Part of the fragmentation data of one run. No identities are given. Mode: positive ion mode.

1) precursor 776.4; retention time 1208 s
x=776.3 y=100 | x=732.4 y=30 | x=733.4 y=15 | x=431.2 y=2

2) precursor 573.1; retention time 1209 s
x=459.0 y=100 | x=460.0 y=97 | x=555.0 y=91 | x=554.0 y=76 | x=428.0 y=31 | x=458.0 y=27 | x=442.0 y=26 | x=441.0 y=20 | x=427.0 y=20 | x=540.0 y=11

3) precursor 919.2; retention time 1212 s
x=891.3 y=100 | x=581.0 y=33 | x=553.1 y=24 | x=567.1 y=13 | x=387.9 y=11 | x=539.1 y=6 | x=696.2 y=5 | x=892.3 y=4

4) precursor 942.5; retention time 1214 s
x=942.4 y=100 | x=846.3 y=6 | x=845.5 y=4 | x=940.8 y=2 | x=799.3 y=2 | x=844.5 y=2 | x=800.4 y=1 | x=718.3 y=1 | x=827.2 y=1 | x=720.2 y=1

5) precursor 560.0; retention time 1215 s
x=541.9 y=100 | x=486.8 y=45 | x=430.2 y=43 | x=275.0 y=39 | x=554.8 y=38 | x=503.2 y=35 | x=394.7 y=31 | x=383.6 y=28 | x=560.0 y=26 | x=364.3 y=26

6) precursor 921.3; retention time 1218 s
x=892.3 y=100 | x=582.1 y=59 | x=893.3 y=37 | x=581.1 y=33 | x=554.1 y=18 | x=697.2 y=11 | x=388.9 y=11 | x=387.9 y=9 | x=583.1 y=9 | x=553.1 y=8

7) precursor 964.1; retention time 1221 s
x=795.0 y=100 | x=964.3 y=98 | x=659.0 y=93 | x=481.6 y=59 | x=686.4 y=56 | x=824.8 y=54 | x=927.9 y=52 | x=904.3 y=50 | x=947.9 y=45 | x=917.4 y=44

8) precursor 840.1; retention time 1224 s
x=794.0 y=100 | x=795.2 y=20 | x=840.2 y=7

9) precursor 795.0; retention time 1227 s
x=766.2 y=100 | x=472.0 y=43 | x=767.2 y=37 | x=547.1 y=22 | x=633.0 y=14 | x=529.0 y=10 | x=604.9 y=8 | x=473.0 y=8 | x=358.9 y=7 | x=548.0 y=6

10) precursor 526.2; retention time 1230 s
x=509.0 y=100 | x=526.2 y=17 | x=227.0 y=13 | x=508.2 y=12 | x=414.0 y=9 | x=402.4 y=6 | x=411.9 y=6 | x=358.8 y=4

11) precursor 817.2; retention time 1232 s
x=817.3 y=100 | x=715.3 y=7 | x=714.2 y=7 | x=713.4 y=4 | x=760.1 y=3 | x=742.4 y=3 | x=741.2 y=2 | x=695.3 y=2 | x=799.5 y=1 | x=761.4 y=1

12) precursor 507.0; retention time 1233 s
x=394.0 y=100 | x=507.1 y=21 | x=460.3 y=7 | x=448.7 y=6 | x=489.5 y=5

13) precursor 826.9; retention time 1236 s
x=707.3 y=100 | x=727.3 y=75 | x=455.6 y=53 | x=632.4 y=47 | x=810.6 y=47 | x=705.1 y=45 | x=735.0 y=43 | x=633.3 y=43 | x=797.9 y=42 | x=564.5 y=37

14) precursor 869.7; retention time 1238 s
x=796.0 y=100 | x=795.1 y=28 | x=869.5 y=24 | x=535.0 y=19 | x=822.7 y=11 | x=737.4 y=10 | x=693.2 y=9 | x=607.4 y=8 | x=357.9 y=6 | x=771.5 y=6

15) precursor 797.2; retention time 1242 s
x=768.2 y=100 | x=769.2 y=24 | x=473.1 y=22 | x=635.1 y=19 | x=474.0 y=18 | x=549.1 y=15 | x=472.1 y=10 | x=548.1 y=9 | x=634.1 y=8 | x=607.0 y=6

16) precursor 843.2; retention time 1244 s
x=797.1 y=100 | x=796.5 y=13 | x=798.1 y=8 | x=806.0 y=5

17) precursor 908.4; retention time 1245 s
x=908.2 y=100 | x=875.7 y=80 | x=771.2 y=77 | x=713.3 y=62 | x=295.0 y=51 | x=600.6 y=42 | x=588.3 y=40 | x=570.0 y=37 | x=861.9 y=35 | x=492.1 y=29

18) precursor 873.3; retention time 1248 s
x=873.4 y=100 | x=411.1 y=46 | x=536.7 y=34 | x=606.9 y=33 | x=822.9 y=31 | x=840.0 y=30 | x=668.6 y=24 | x=809.1 y=23 | x=691.8 y=22 | x=811.6 y=19

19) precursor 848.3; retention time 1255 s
x=848.2 y=100 | x=593.0 y=46 | x=708.2 y=41 | x=733.2 y=27 | x=709.2 y=15 | x=594.1 y=11 | x=734.2 y=11 | x=751.2 y=9 | x=788.2 y=3 | x=752.4 y=3

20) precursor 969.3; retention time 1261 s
x=969.5 y=100 | x=797.2 y=20 | x=898.3 y=15 | x=869.1 y=13 | x=933.1 y=13 | x=951.3 y=13 | x=541.2 y=11 | x=813.4 y=11 | x=883.5 y=11 | x=675.8 y=10

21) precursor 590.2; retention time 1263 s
x=572.9 y=100 | x=446.9 y=16 | x=290.9 y=11 | x=572.2 y=10 | x=590.2 y=5

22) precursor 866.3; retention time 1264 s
x=866.3 y=100 | x=821.0 y=58 | x=820.1 y=44 | x=802.5 y=43 | x=803.2 y=41 | x=547.3 y=41 | x=697.3 y=31 | x=696.2 y=27 | x=816.3 y=24 | x=433.0 y=23

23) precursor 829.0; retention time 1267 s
x=783.2 y=100 | x=810.3 y=17 | x=799.8 y=15 | x=829.4 y=14 | x=782.5 y=11 | x=755.0 y=8 | x=753.3 y=8 | x=572.8 y=7 | x=733.9 y=7 | x=811.3 y=6

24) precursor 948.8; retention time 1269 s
x=947.3 y=100 | x=949.2 y=41 | x=851.1 y=14 | x=827.6 y=14 | x=743.8 y=14 | x=610.1 y=12 | x=817.4 y=10 | x=931.6 y=9 | x=437.7 y=9 | x=890.3 y=9

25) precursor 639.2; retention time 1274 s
x=595.0 y=100 | x=639.1 y=48 | x=551.1 y=42 | x=593.1 y=41 | x=621.0 y=15 | x=486.2 y=11 | x=468.0 y=9 | x=565.0 y=9 | x=456.0 y=7 | x=579.4 y=6

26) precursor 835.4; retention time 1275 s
x=835.3 y=100 | x=505.3 y=10 | x=738.3 y=8 | x=604.3 y=7 | x=775.3 y=6 | x=817.0 y=5 | x=678.4 y=5 | x=739.4 y=4 | x=716.5 y=4 | x=818.3 y=3

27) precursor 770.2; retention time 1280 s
x=742.1 y=100 | x=472.2 y=20 | x=770.1 y=18 | x=753.1 y=13 | x=580.9 y=7 | x=546.9 y=6 | x=733.0 y=5 | x=560.2 y=5 | x=711.5 y=5 | x=700.9 y=4

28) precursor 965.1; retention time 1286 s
x=541.5 y=100 | x=963.3 y=87 | x=800.3 y=84 | x=965.2 y=76 | x=652.6 y=71 | x=929.2 y=58 | x=946.9 y=57 | x=833.8 y=56 | x=899.7 y=50 | x=852.2 y=45

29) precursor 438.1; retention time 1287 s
x=410.1 y=100 | x=395.2 y=17 | x=352.0 y=14 | x=350.2 y=12 | x=301.2 y=7 | x=297.2 y=6 | x=356.0 y=6 | x=394.2 y=5 | x=270.9 y=5 | x=348.3 y=5

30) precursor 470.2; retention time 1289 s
x=356.8 y=100 | x=442.0 y=50 | x=339.0 y=37 | x=366.9 y=35 | x=232.9 y=32 | x=452.1 y=23 | x=328.8 y=13 | x=341.1 y=12 | x=311.1 y=11 | x=353.1 y=9

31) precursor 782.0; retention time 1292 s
x=754.2 y=100 | x=458.0 y=32 | x=645.8 y=7 | x=533.1 y=6 | x=621.1 y=6 | x=396.1 y=5 | x=753.5 y=5 | x=764.0 y=5

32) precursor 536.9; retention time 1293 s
x=537.2 y=100 | x=424.0 y=78 | x=466.0 y=13 | x=451.2 y=8 | x=465.2 y=7 | x=201.9 y=5 | x=423.3 y=4 | x=494.2 y=4 | x=493.2 y=4 | x=520.2 y=3

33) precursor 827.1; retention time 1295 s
x=468.8 y=100 | x=499.9 y=77 | x=725.4 y=52 | x=664.9 y=34 | x=690.9 y=27 | x=781.7 y=26 | x=798.2 y=23 | x=381.4 y=23 | x=809.7 y=21 | x=729.0 y=20

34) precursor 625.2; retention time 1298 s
x=625.1 y=100 | x=581.2 y=84 | x=537.2 y=28 | x=579.2 y=23 | x=538.2 y=7 | x=551.1 y=6

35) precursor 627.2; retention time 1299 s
x=627.1 y=100 | x=583.2 y=56 | x=539.2 y=23 | x=581.1 y=20 | x=540.2 y=7 | x=553.1 y=4 | x=582.3 y=4 | x=608.9 y=4 | x=538.3 y=3 | x=537.4 y=3

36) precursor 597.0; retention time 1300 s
x=597.3 y=100 | x=448.0 y=13 | x=551.3 y=10 | x=484.0 y=9 | x=560.9 y=6 | x=283.9 y=5 | x=273.9 y=4 | x=569.3 y=3 | x=478.8 y=2 | x=367.7 y=2

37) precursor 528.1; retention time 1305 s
x=413.9 y=100 | x=414.8 y=46 | x=481.7 y=20 | x=426.0 y=18 | x=403.8 y=16 | x=416.1 y=7 | x=314.6 y=6 | x=528.1 y=6 | x=436.5 y=6 | x=396.9 y=6

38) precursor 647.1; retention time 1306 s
x=603.0 y=100 | x=600.9 y=22 | x=559.0 y=19 | x=546.2 y=16 | x=530.6 y=16 | x=629.1 y=10 | x=514.5 y=9 | x=414.9 y=8 | x=510.7 y=7 | x=345.2 y=6

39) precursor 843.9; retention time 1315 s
x=826.3 y=100 | x=786.9 y=85 | x=680.5 y=83 | x=844.2 y=83 | x=785.3 y=71 | x=812.1 y=66 | x=593.2 y=53 | x=798.1 y=51 | x=708.0 y=50 | x=333.9 y=48

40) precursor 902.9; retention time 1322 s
x=903.3 y=100 | x=817.1 y=85 | x=638.6 y=72 | x=776.2 y=65 | x=856.2 y=62 | x=884.2 y=60 | x=800.2 y=58 | x=620.0 y=55 | x=885.4 y=54 | x=814.5 y=46

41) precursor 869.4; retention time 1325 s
x=575.3 y=100 | x=851.2 y=91 | x=869.4 y=86 | x=785.9 y=66 | x=862.0 y=49 | x=770.0 y=36 | x=809.2 y=34 | x=764.2 y=33 | x=834.2 y=32 | x=529.0 y=29

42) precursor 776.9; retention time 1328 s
x=663.2 y=100 | x=744.4 y=74 | x=622.5 y=64 | x=757.8 y=64 | x=663.9 y=60 | x=731.5 y=50 | x=736.1 y=43 | x=748.9 y=39 | x=570.8 y=34 | x=678.2 y=32

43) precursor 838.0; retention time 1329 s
x=792.9 y=100 | x=724.1 y=79 | x=819.0 y=46 | x=791.0 y=43 | x=820.1 y=43 | x=465.7 y=32 | x=515.1 y=32 | x=267.9 y=24 | x=581.1 y=24 | x=822.3 y=22

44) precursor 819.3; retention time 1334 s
x=703.1 y=100 | x=819.0 y=69 | x=630.9 y=54 | x=640.2 y=49 | x=789.6 y=41 | x=751.6 y=40 | x=683.3 y=33 | x=665.9 y=33 | x=801.8 y=30 | x=694.7 y=27

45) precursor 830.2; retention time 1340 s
x=784.1 y=100 | x=811.3 y=63 | x=762.5 y=62 | x=785.1 y=58 | x=795.2 y=49 | x=523.2 y=46 | x=607.3 y=34 | x=608.0 y=34 | x=325.7 y=29 | x=740.8 y=29

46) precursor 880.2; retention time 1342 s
x=816.1 y=100 | x=834.0 y=89 | x=560.9 y=69 | x=835.0 y=34 | x=562.0 y=30 | x=732.2 y=23 | x=817.2 y=22 | x=450.9 y=22 | x=880.3 y=22 | x=731.0 y=18

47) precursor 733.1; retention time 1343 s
x=334.0 y=100 | x=577.2 y=67 | x=263.4 y=64 | x=572.4 y=61 | x=733.2 y=61 | x=563.3 y=47 | x=700.9 y=38 | x=677.8 y=36 | x=696.7 y=29 | x=689.1 y=26

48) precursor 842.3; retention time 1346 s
x=797.2 y=100 | x=542.1 y=60 | x=796.0 y=54 | x=602.7 y=54 | x=601.8 y=44 | x=328.6 y=29 | x=813.2 y=26 | x=823.9 y=24 | x=713.1 y=23 | x=825.3 y=21

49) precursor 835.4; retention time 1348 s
x=835.2 y=100 | x=776.3 y=41 | x=508.1 y=29 | x=632.3 y=21 | x=561.4 y=19 | x=369.9 y=17 | x=378.0 y=17 | x=817.4 y=17 | x=737.5 y=16 | x=528.0 y=15

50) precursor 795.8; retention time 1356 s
x=768.2 y=100 | x=471.9 y=39 | x=330.7 y=14 | x=546.9 y=14 | x=529.0 y=11 | x=696.3 y=10 | x=607.1 y=10 | x=767.2 y=10 | x=635.0 y=8 | x=796.1 y=7

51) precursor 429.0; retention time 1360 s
x=274.8 y=100 | x=163.8 y=65 | x=428.6 y=32 | x=321.0 y=8 | x=381.3 y=6 | x=244.0 y=5 | x=199.4 y=5

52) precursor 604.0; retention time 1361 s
x=557.2 y=100 | x=604.3 y=91 | x=586.3 y=58 | x=587.2 y=52 | x=305.0 y=51 | x=559.2 y=40 | x=585.3 y=34 | x=464.0 y=31 | x=500.3 y=30 | x=207.0 y=27

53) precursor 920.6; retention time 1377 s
x=687.3 y=100 | x=918.7 y=95 | x=920.3 y=79 | x=579.4 y=75 | x=885.1 y=75 | x=580.4 y=74 | x=893.0 y=65 | x=751.6 y=54 | x=884.2 y=52 | x=894.0 y=48

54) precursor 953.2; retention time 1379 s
x=917.1 y=100 | x=787.7 y=89 | x=936.5 y=80 | x=806.1 y=79 | x=489.8 y=72 | x=867.2 y=67 | x=759.8 y=66 | x=918.3 y=66 | x=893.2 y=63 | x=950.4 y=62

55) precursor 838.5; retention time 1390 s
x=838.4 y=100 | x=528.0 y=37 | x=801.1 y=24 | x=806.4 y=22 | x=414.8 y=20 | x=399.1 y=18 | x=526.9 y=17 | x=421.9 y=15 | x=294.9 y=12 | x=238.0 y=11

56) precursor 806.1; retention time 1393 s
x=806.3 y=100 | x=549.0 y=66 | x=381.1 y=66 | x=633.1 y=54 | x=788.4 y=31 | x=292.0 y=28 | x=759.8 y=27 | x=636.4 y=26 | x=643.3 y=19 | x=237.9 y=17

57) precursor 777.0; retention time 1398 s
x=759.0 y=100 | x=519.9 y=78 | x=372.9 y=56 | x=744.0 y=54 | x=777.4 y=51 | x=640.5 y=51 | x=436.6 y=32 | x=661.3 y=30 | x=740.3 y=25 | x=742.2 y=21

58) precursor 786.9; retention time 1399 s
x=769.2 y=100 | x=787.1 y=69 | x=650.3 y=63 | x=668.1 y=52 | x=755.2 y=44 | x=705.1 y=41 | x=740.4 y=37 | x=729.1 y=35 | x=785.3 y=30 | x=639.1 y=30

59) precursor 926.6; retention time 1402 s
x=830.2 y=100 | x=784.4 y=46 | x=829.3 y=33 | x=704.3 y=30 | x=669.4 y=17 | x=812.2 y=17 | x=517.8 y=16 | x=879.8 y=15 | x=790.6 y=12 | x=655.5 y=12

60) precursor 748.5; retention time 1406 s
x=748.5 y=100 | x=650.2 y=60 | x=634.1 y=51 | x=611.5 y=44 | x=663.3 y=36 | x=327.9 y=31 | x=730.5 y=26 | x=402.6 y=25 | x=509.2 y=22 | x=602.9 y=21

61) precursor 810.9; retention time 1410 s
x=783.9 y=100 | x=811.3 y=99 | x=793.1 y=94 | x=740.0 y=69 | x=765.3 y=62 | x=730.1 y=58 | x=694.2 y=56 | x=660.0 y=37 | x=366.4 y=33 | x=531.3 y=33

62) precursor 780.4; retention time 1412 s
x=584.2 y=100 | x=780.5 y=74 | x=725.7 y=50 | x=666.4 y=48 | x=708.1 y=47 | x=651.8 y=43 | x=762.7 y=32 | x=423.0 y=32 | x=672.0 y=29 | x=523.5 y=26

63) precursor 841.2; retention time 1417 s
x=841.4 y=100 | x=469.1 y=60 | x=529.4 y=54 | x=796.1 y=54 | x=509.8 y=42 | x=795.4 y=28 | x=716.3 y=26 | x=573.2 y=25 | x=822.3 y=23 | x=582.8 y=22

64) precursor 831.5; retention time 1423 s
x=831.4 y=100 | x=758.3 y=73 | x=521.0 y=56 | x=702.7 y=46 | x=566.5 y=46 | x=729.4 y=38 | x=695.8 y=30 | x=622.2 y=29 | x=268.6 y=28 | x=382.6 y=27

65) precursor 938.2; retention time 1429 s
x=659.2 y=100 | x=918.8 y=67 | x=833.0 y=62 | x=768.0 y=59 | x=800.1 y=56 | x=527.6 y=50 | x=734.6 y=48 | x=851.1 y=48 | x=920.3 y=42 | x=354.9 y=41

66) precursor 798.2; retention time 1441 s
x=770.1 y=100 | x=472.1 y=46 | x=547.2 y=34 | x=636.9 y=13 | x=753.0 y=13 | x=769.1 y=13 | x=444.1 y=12 | x=529.0 y=10 | x=386.0 y=7 | x=609.1 y=7

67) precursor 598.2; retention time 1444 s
x=580.9 y=100 | x=255.0 y=38 | x=448.8 y=21 | x=553.0 y=19 | x=598.2 y=14 | x=474.4 y=11 | x=580.1 y=8 | x=486.9 y=4

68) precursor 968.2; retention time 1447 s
x=659.1 y=100 | x=737.3 y=91 | x=933.6 y=63 | x=968.2 y=56 | x=695.5 y=53 | x=855.3 y=46 | x=949.0 y=46 | x=713.2 y=45 | x=921.7 y=44 | x=831.7 y=32

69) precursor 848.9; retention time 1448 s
x=605.0 y=100 | x=830.7 y=88 | x=606.0 y=66 | x=831.3 y=64 | x=464.2 y=63 | x=816.2 y=53 | x=812.1 y=50 | x=313.0 y=44 | x=486.2 y=41 | x=474.9 y=35

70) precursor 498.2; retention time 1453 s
x=365.9 y=100 | x=251.8 y=59 | x=498.1 y=11 | x=343.8 y=11 | x=469.8 y=6 | x=421.0 y=5 | x=366.9 y=5 | x=223.7 y=4

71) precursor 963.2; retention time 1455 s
x=738.2 y=100 | x=850.2 y=94 | x=719.6 y=93 | x=923.5 y=89 | x=520.3 y=71 | x=957.7 y=61 | x=758.6 y=56 | x=917.2 y=50 | x=551.4 y=47 | x=761.9 y=47

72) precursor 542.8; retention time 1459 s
x=497.9 y=100 | x=427.9 y=52 | x=467.3 y=29 | x=509.9 y=13 | x=428.9 y=10 | x=542.4 y=9 | x=463.6 y=9 | x=461.2 y=9 | x=468.2 y=7 | x=401.3 y=7

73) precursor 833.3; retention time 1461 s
x=833.2 y=100 | x=399.9 y=40 | x=775.6 y=26 | x=757.9 y=24 | x=522.1 y=23 | x=365.4 y=21 | x=789.0 y=21 | x=759.8 y=20 | x=307.7 y=19 | x=331.8 y=16

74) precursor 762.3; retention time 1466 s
x=762.3 y=100 | x=452.0 y=52 | x=715.5 y=49 | x=744.2 y=35 | x=649.9 y=31 | x=636.1 y=28 | x=748.4 y=25 | x=625.6 y=25 | x=743.3 y=24 | x=289.1 y=18

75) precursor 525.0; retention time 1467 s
x=233.2 y=100 | x=387.0 y=10 | x=329.0 y=9 | x=318.3 y=9 | x=292.7 y=9 | x=180.8 y=8 | x=343.6 y=8 | x=429.3 y=6 | x=263.5 y=5 | x=456.8 y=4

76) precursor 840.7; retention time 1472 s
x=795.2 y=100 | x=341.4 y=81 | x=523.0 y=73 | x=772.5 y=56 | x=821.9 y=55 | x=636.5 y=48 | x=643.9 y=47 | x=753.0 y=46 | x=529.7 y=45 | x=689.1 y=35

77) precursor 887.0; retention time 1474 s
x=869.5 y=100 | x=605.9 y=90 | x=614.5 y=68 | x=750.0 y=52 | x=368.0 y=47 | x=668.9 y=45 | x=818.1 y=43 | x=854.1 y=35 | x=850.6 y=32 | x=828.6 y=31

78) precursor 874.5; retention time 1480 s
x=755.9 y=100 | x=552.1 y=89 | x=805.9 y=79 | x=738.3 y=63 | x=837.2 y=57 | x=565.5 y=56 | x=803.7 y=55 | x=762.1 y=45 | x=706.2 y=42 | x=736.1 y=30

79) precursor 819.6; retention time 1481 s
x=819.2 y=100 | x=508.9 y=33 | x=527.0 y=17 | x=486.0 y=16 | x=648.4 y=16 | x=629.4 y=16 | x=420.7 y=15 | x=801.1 y=13 | x=717.5 y=13 | x=760.6 y=12

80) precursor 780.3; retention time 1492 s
x=780.4 y=100 | x=439.0 y=21 | x=552.0 y=14 | x=541.0 y=13 | x=654.4 y=11 | x=719.5 y=10 | x=406.7 y=9 | x=441.2 y=8 | x=362.6 y=8 | x=693.1 y=7

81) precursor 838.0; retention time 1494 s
x=838.3 y=100 | x=802.1 y=35 | x=355.5 y=30 | x=633.7 y=27 | x=810.2 y=19 | x=536.9 y=19 | x=481.7 y=17 | x=769.4 y=15 | x=806.0 y=11 | x=731.9 y=10

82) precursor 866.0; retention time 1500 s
x=785.5 y=100 | x=777.4 y=84 | x=866.3 y=77 | x=710.0 y=63 | x=671.3 y=42 | x=830.5 y=39 | x=829.2 y=39 | x=833.1 y=36 | x=674.2 y=30 | x=339.8 y=22

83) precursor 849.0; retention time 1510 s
x=781.3 y=100 | x=849.2 y=97 | x=787.6 y=83 | x=613.1 y=82 | x=677.1 y=74 | x=662.9 y=56 | x=720.0 y=44 | x=592.8 y=44 | x=402.8 y=37 | x=241.7 y=36

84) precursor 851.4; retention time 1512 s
x=851.1 y=100 | x=833.3 y=41 | x=843.0 y=34 | x=375.1 y=29 | x=818.1 y=27 | x=744.9 y=24 | x=750.0 y=23 | x=507.5 y=22 | x=815.1 y=19 | x=288.5 y=12

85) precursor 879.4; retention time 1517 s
x=818.1 y=100 | x=879.1 y=67 | x=860.4 y=53 | x=512.9 y=48 | x=644.9 y=47 | x=781.2 y=33 | x=674.4 y=30 | x=457.2 y=26 | x=295.3 y=24 | x=640.2 y=22

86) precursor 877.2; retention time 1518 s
x=859.8 y=100 | x=877.1 y=89 | x=867.1 y=85 | x=744.4 y=82 | x=808.3 y=71 | x=723.3 y=64 | x=740.2 y=56 | x=633.4 y=52 | x=682.4 y=47 | x=842.0 y=44

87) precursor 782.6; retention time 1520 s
x=782.3 y=100 | x=352.7 y=50 | x=310.0 y=49 | x=432.0 y=42 | x=550.1 y=41 | x=462.7 y=31 | x=764.4 y=30 | x=738.7 y=29 | x=578.6 y=27 | x=330.4 y=24

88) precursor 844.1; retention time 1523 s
x=835.2 y=100 | x=356.8 y=68 | x=484.9 y=42 | x=844.3 y=42 | x=722.8 y=36 | x=835.8 y=28 | x=413.8 y=28 | x=273.3 y=27 | x=312.7 y=26 | x=694.1 y=23

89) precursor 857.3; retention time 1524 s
x=799.3 y=100 | x=736.5 y=87 | x=857.3 y=62 | x=639.3 y=53 | x=834.7 y=53 | x=811.2 y=44 | x=441.9 y=42 | x=260.5 y=42 | x=839.0 y=37 | x=812.1 y=33

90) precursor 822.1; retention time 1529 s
x=813.0 y=100 | x=357.0 y=46 | x=813.7 y=44 | x=551.4 y=38 | x=326.3 y=28 | x=700.1 y=24 | x=741.2 y=23 | x=415.1 y=20 | x=264.8 y=20 | x=573.0 y=20

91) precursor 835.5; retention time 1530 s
x=835.3 y=100 | x=356.7 y=83 | x=709.1 y=60 | x=817.3 y=31 | x=826.7 y=30 | x=714.6 y=27 | x=759.1 y=27 | x=740.1 y=26 | x=264.8 y=25 | x=312.8 y=25

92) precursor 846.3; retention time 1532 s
x=846.4 y=100 | x=719.7 y=52 | x=837.8 y=37 | x=605.8 y=29 | x=443.3 y=26 | x=709.3 y=18 | x=264.9 y=16 | x=813.7 y=15 | x=427.6 y=13 | x=395.8 y=13

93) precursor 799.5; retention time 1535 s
x=799.6 y=100 | x=790.8 y=74 | x=678.7 y=60 | x=709.1 y=56 | x=682.6 y=41 | x=429.7 y=38 | x=524.8 y=37 | x=543.0 y=32 | x=250.4 y=31 | x=400.5 y=27

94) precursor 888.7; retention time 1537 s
x=616.1 y=100 | x=561.5 y=84 | x=628.2 y=67 | x=534.2 y=66 | x=832.9 y=57 | x=841.7 y=43 | x=842.4 y=37 | x=647.1 y=35 | x=513.0 y=29 | x=752.5 y=29

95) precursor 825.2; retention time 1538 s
x=825.3 y=100 | x=815.3 y=60 | x=771.8 y=31 | x=660.9 y=27 | x=756.2 y=24 | x=328.1 y=23 | x=779.5 y=21 | x=299.3 y=21 | x=455.8 y=19 | x=730.4 y=15

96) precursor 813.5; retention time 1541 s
x=813.4 y=100 | x=767.2 y=45 | x=790.8 y=44 | x=804.9 y=43 | x=357.2 y=27 | x=573.0 y=20 | x=528.7 y=19 | x=505.9 y=19 | x=692.7 y=18 | x=695.6 y=18

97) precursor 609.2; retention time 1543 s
x=591.0 y=100 | x=609.1 y=32 | x=531.2 y=20 | x=559.2 y=16 | x=577.1 y=8

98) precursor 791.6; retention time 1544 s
x=768.6 y=100 | x=679.1 y=89 | x=356.9 y=86 | x=654.2 y=74 | x=360.3 y=66 | x=787.4 y=64 | x=791.2 y=63 | x=760.3 y=54 | x=489.1 y=43 | x=782.8 y=35

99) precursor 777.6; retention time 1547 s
x=769.2 y=100 | x=656.6 y=58 | x=356.8 y=56 | x=666.5 y=33 | x=312.7 y=30 | x=229.1 y=29 | x=352.8 y=27 | x=648.2 y=27 | x=621.1 y=26 | x=308.5 y=22

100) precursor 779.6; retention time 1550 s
x=779.4 y=100 | x=770.1 y=55 | x=666.0 y=39 | x=657.6 y=34 | x=652.0 y=25 | x=314.9 y=17 | x=443.0 y=17 | x=770.8 y=17 | x=719.2 y=17 | x=607.6 y=16

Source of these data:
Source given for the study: six distinct collections of cyanobacteria
Acquired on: LCQ Classic
Preparation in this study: Cyanobacterial extracts fractionated into nine fractions by polarity; LC-MS/MS on an LCQ Classic.
Sample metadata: fraction: I
Project: Molecular networking as a dereplication strategy-Figure 3
